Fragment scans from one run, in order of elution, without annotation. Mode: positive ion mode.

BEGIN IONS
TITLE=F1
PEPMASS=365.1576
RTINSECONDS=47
96.043 34
171.141 32
246.138 27
305.153 74
321.122 29
339.219 23
341.208 30
362.697 24
363.162 999
365.159 718
END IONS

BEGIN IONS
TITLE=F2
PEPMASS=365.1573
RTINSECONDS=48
89.059 31
133.100 23
201.123 29
209.061 23
305.159 101
306.167 51
345.145 35
362.706 26
363.163 999
365.157 701
END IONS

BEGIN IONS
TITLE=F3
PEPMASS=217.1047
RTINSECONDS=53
84.958 98
106.962 81
107.083 103
125.988 151
138.088 126
140.084 89
144.079 279
156.144 106
170.116 92
217.104 999
END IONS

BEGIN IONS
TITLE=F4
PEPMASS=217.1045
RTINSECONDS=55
93.068 153
112.116 90
126.044 93
144.081 119
151.035 104
159.118 107
186.922 113
188.083 93
193.063 110
217.104 999
END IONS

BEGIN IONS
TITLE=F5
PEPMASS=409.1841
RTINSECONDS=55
89.059 27
198.093 24
265.116 22
349.180 167
407.133 20
407.189 999
409.183 978
END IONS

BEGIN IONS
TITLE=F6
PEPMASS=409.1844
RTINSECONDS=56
349.185 105
407.189 829
409.182 999
END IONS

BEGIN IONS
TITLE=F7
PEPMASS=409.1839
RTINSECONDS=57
349.185 68
407.190 980
409.184 999
END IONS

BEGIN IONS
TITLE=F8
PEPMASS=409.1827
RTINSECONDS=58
349.183 121
407.189 999
409.185 994
END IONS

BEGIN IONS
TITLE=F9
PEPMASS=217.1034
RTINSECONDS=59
97.063 94
132.084 80
143.073 181
144.084 501
151.018 84
152.014 108
153.957 80
188.069 104
193.954 132
217.104 999
END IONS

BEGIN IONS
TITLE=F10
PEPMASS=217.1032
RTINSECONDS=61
118.999 81
144.082 406
173.079 57
194.946 66
195.028 114
196.943 57
198.061 111
204.950 114
214.164 114
217.103 999
END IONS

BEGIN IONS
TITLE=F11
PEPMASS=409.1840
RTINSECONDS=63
112.113 22
199.997 23
213.121 22
253.041 23
330.142 22
339.223 26
349.183 88
350.183 26
407.189 999
409.182 842
END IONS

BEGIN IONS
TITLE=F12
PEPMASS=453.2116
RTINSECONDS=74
178.998 36
185.109 52
188.071 40
189.040 36
205.024 37
285.852 38
321.095 41
393.213 109
451.214 826
453.209 999
END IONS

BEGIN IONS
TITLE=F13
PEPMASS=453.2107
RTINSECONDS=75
147.079 55
171.137 59
244.952 42
353.857 48
362.926 46
363.028 51
393.212 113
409.170 46
451.216 889
453.210 999
END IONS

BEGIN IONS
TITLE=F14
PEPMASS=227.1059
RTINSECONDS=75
135.043 205
136.952 232
137.012 223
146.967 196
152.044 192
163.941 223
181.954 241
186.961 232
204.972 192
227.103 999
END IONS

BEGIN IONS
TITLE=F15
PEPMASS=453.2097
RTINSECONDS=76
85.064 33
134.060 33
163.028 40
242.086 39
274.111 41
359.250 82
393.212 113
451.169 94
451.217 923
453.209 999
END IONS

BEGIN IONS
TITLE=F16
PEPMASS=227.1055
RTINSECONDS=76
95.084 132
114.974 225
128.953 155
136.958 221
145.014 143
181.951 267
182.084 139
183.075 325
204.967 166
227.106 999
END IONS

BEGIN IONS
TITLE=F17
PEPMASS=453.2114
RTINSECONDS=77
138.926 42
171.140 45
176.967 40
277.095 44
320.146 58
329.178 39
393.214 169
394.206 47
451.215 941
453.209 999
END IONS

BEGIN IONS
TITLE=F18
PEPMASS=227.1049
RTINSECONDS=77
114.970 146
120.082 238
150.088 113
173.042 118
177.040 92
180.102 187
204.970 187
205.088 143
223.052 133
227.104 999
END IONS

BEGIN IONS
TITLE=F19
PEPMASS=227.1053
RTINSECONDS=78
89.060 106
102.057 109
104.956 122
128.953 144
180.103 167
181.950 247
183.081 104
202.981 157
204.972 154
227.106 999
END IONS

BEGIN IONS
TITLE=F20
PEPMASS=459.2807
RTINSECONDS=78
89.058 832
131.067 204
133.088 999
177.112 230
182.119 219
194.129 167
198.123 208
239.094 182
415.255 520
459.279 238
END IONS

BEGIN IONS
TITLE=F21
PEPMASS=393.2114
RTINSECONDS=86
116.068 83
146.066 80
150.024 74
203.081 80
233.160 102
347.190 106
356.243 76
374.122 83
391.195 339
393.213 999
END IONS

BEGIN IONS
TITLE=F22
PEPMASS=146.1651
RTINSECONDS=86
75.090 115
112.112 80
128.950 106
129.133 349
130.959 45
146.167 999
END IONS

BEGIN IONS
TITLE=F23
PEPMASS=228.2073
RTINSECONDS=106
121.100 822
125.010 385
135.120 385
154.963 531
161.066 395
163.029 874
163.955 479
181.953 999
189.046 437
214.882 437
END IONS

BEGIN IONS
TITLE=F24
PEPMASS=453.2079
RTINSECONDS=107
108.088 36
156.077 41
302.105 43
335.060 39
341.252 45
393.206 71
409.180 43
435.211 41
451.215 999
453.212 583
END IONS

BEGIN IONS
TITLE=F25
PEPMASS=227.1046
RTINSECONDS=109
93.072 178
134.942 178
157.107 203
161.065 183
179.982 178
184.975 287
186.956 223
191.106 311
204.961 509
227.103 999
END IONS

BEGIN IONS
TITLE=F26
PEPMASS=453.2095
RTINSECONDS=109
142.061 48
165.105 46
223.114 50
292.984 59
294.050 63
393.208 145
394.218 54
451.216 999
451.375 47
453.210 387
END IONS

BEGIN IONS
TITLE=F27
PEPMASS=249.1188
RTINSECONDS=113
104.080 795
133.969 727
138.060 545
163.022 681
174.056 568
180.157 999
201.935 818
222.027 681
224.959 704
232.090 954
END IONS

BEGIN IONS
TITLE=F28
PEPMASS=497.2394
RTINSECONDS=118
150.090 51
156.143 48
183.098 58
341.977 46
354.905 51
437.236 180
473.295 46
494.874 48
495.243 999
497.237 747
END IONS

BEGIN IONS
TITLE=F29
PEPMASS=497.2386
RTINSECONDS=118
224.955 66
230.870 50
313.390 57
324.837 60
356.423 51
437.235 181
438.232 58
479.276 68
495.243 999
497.240 858
END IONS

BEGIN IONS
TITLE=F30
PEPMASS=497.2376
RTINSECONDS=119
252.858 29
261.990 34
323.340 33
393.221 32
435.281 30
437.240 84
494.939 30
495.242 824
495.297 30
497.233 999
END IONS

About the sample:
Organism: Homo sapiens
Instrument: maXis
Preparation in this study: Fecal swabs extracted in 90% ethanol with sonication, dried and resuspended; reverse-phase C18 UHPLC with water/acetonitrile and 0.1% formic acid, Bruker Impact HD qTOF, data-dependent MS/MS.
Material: feces (swab extract)
Extract: 90% ethanol
Dataset: AMG 500 09202016
Tags: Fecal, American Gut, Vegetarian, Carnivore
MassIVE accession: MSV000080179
